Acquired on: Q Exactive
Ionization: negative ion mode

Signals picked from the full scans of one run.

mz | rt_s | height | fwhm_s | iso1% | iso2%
118.999 | 487 | 1.6e5 | 15 | - | -
111.020 | 487 | 1.5e5 | 27 | - | -
378.037 | 487 | 1.1e5 | 16 | - | -
291.054 | 487 | 1.0e5 | 6 | - | -
266.999 | 487 | 9.6e4 | 5 | - | -
379.069 | 487 | 9.2e4 | 12 | - | -
404.554 | 487 | 9.2e4 | 12 | - | -
366.074 | 487 | 9.2e4 | 7 | - | -
261.942 | 487 | 8.9e4 | 6 | - | -
226.939 | 487 | 7.9e4 | 7 | - | -
185.112 | 487 | 7.8e4 | 42 | - | -
397.009 | 487 | 7.6e4 | 10 | - | -
346.060 | 487 | 7.3e4 | 4 | - | -
402.109 | 487 | 7.2e4 | 23 | - | -
104.035 | 487 | 6.3e4 | 7 | - | -
241.218 | 487 | 5.1e4 | 6 | - | -
467.086 | 487 | 4.6e4 | 22 | - | -
421.043 | 487 | 4.4e4 | 3 | - | -
394.993 | 487 | 4.4e4 | 6 | - | -
351.074 | 488 | 1.3e5 | 13 | - | -
288.042 | 488 | 6.8e4 | 15 | - | -
459.100 | 488 | 4.3e4 | 15 | - | -
808.124 | 488 | 2.8e5 | 13 | 35 | -
334.059 | 488 | 2.8e5 | 15 | 10 | -
272.944 | 488 | 2.6e5 | 9 | - | -
310.050 | 488 | 2.4e5 | 13 | 25 | -
173.025 | 488 | 1.4e5 | 6 | - | -
238.979 | 488 | 1.3e5 | 7 | - | -
333.063 | 488 | 8.7e4 | 7 | - | -
348.039 | 488 | 7.8e4 | 15 | - | -
361.059 | 488 | 7.2e4 | 12 | - | -
267.073 | 488 | 6.4e4 | 6 | - | -
260.944 | 488 | 6.2e4 | 3 | - | -
348.027 | 488 | 5.7e4 | 4 | - | -
432.084 | 488 | 5.5e4 | 10 | - | -
235.171 | 488 | 4.9e4 | 6 | - | -
425.094 | 488 | 4.8e4 | 6 | - | -
245.115 | 488 | 4.2e4 | 6 | - | -
352.058 | 489 | 4.4e5 | 12 | - | -
332.044 | 489 | 4.9e4 | 18 | - | -
306.905 | 489 | 4.5e4 | 7 | - | -
373.063 | 490 | 3.0e5 | 15 | 16 | -
270.946 | 490 | 2.6e5 | 12 | - | -
101.004 | 490 | 2.1e5 | 6 | - | -
100.988 | 490 | 1.9e5 | 16 | - | -
350.073 | 490 | 1.6e5 | 16 | - | -
129.092 | 490 | 7.8e4 | 127 | - | -
292.068 | 490 | 7.1e4 | 3 | - | -
400.941 | 490 | 7.1e4 | 12 | - | -
431.032 | 490 | 6.7e4 | 4 | - | -
420.119 | 490 | 6.4e4 | 13 | - | -
250.046 | 490 | 6.4e4 | 7 | - | -
354.068 | 490 | 5.7e4 | 6 | - | -
574.958 | 490 | 4.3e4 | 6 | - | -
322.048 | 491 | 1.9e5 | 15 | - | -
239.004 | 491 | 1.4e5 | 9 | - | -
339.075 | 491 | 5.6e5 | 8 | 22 | -
263.058 | 491 | 4.2e5 | 7 | - | -
351.003 | 491 | 3.4e5 | 8 | 9 | -
337.059 | 491 | 2.9e5 | 7 | 17 | 28
248.046 | 491 | 2.3e5 | 6 | - | -
147.019 | 491 | 2.3e5 | 12 | - | -
343.031 | 491 | 2.2e5 | 9 | - | -
331.029 | 491 | 2.0e5 | 7 | - | -
76.970 | 491 | 2.0e5 | 42 | - | -
338.078 | 491 | 1.7e5 | 6 | - | -
357.031 | 491 | 1.6e5 | 9 | - | -
377.035 | 491 | 1.2e5 | 13 | - | -
319.038 | 491 | 1.1e5 | 10 | - | -
227.202 | 491 | 1.0e5 | 6 | - | -
336.063 | 491 | 9.8e4 | 7 | - | -
278.922 | 491 | 8.3e4 | 9 | - | -
262.065 | 491 | 7.7e4 | 7 | - | -
389.953 | 491 | 7.3e4 | 3 | - | -
388.970 | 491 | 7.1e4 | 6 | - | -
318.064 | 491 | 6.5e4 | 10 | - | -
347.026 | 491 | 6.2e4 | 6 | - | -
246.057 | 491 | 5.8e4 | 3 | - | -
497.025 | 492 | 4.8e4 | 10 | - | -
157.012 | 493 | 3.2e5 | 4 | - | -
310.068 | 493 | 2.9e5 | 7 | - | -
315.034 | 493 | 1.2e5 | 9 | - | -
374.114 | 493 | 1.1e5 | 15 | - | -
245.031 | 493 | 1.1e5 | 6 | - | -
325.059 | 493 | 1.1e5 | 10 | - | -
228.010 | 493 | 1.0e5 | 4 | - | -
493.063 | 493 | 1.0e5 | 4 | - | -
278.037 | 493 | 9.7e4 | 6 | - | -
287.039 | 493 | 8.5e4 | 7 | - | -
357.068 | 493 | 8.4e4 | 6 | - | -
179.020 | 494 | 2.8e5 | 40 | - | -
321.028 | 494 | 2.7e5 | 15 | - | -
423.077 | 494 | 1.6e5 | 13 | - | -
279.186 | 494 | 1.5e5 | 3 | - | -
279.003 | 494 | 1.2e5 | 4 | - | -
395.046 | 494 | 1.2e5 | 22 | - | -
279.931 | 494 | 1.0e5 | 3 | - | -
469.030 | 495 | 3.9e5 | 10 | - | -
418.996 | 495 | 1.4e5 | 9 | - | -
329.073 | 495 | 4.2e4 | 10 | - | -
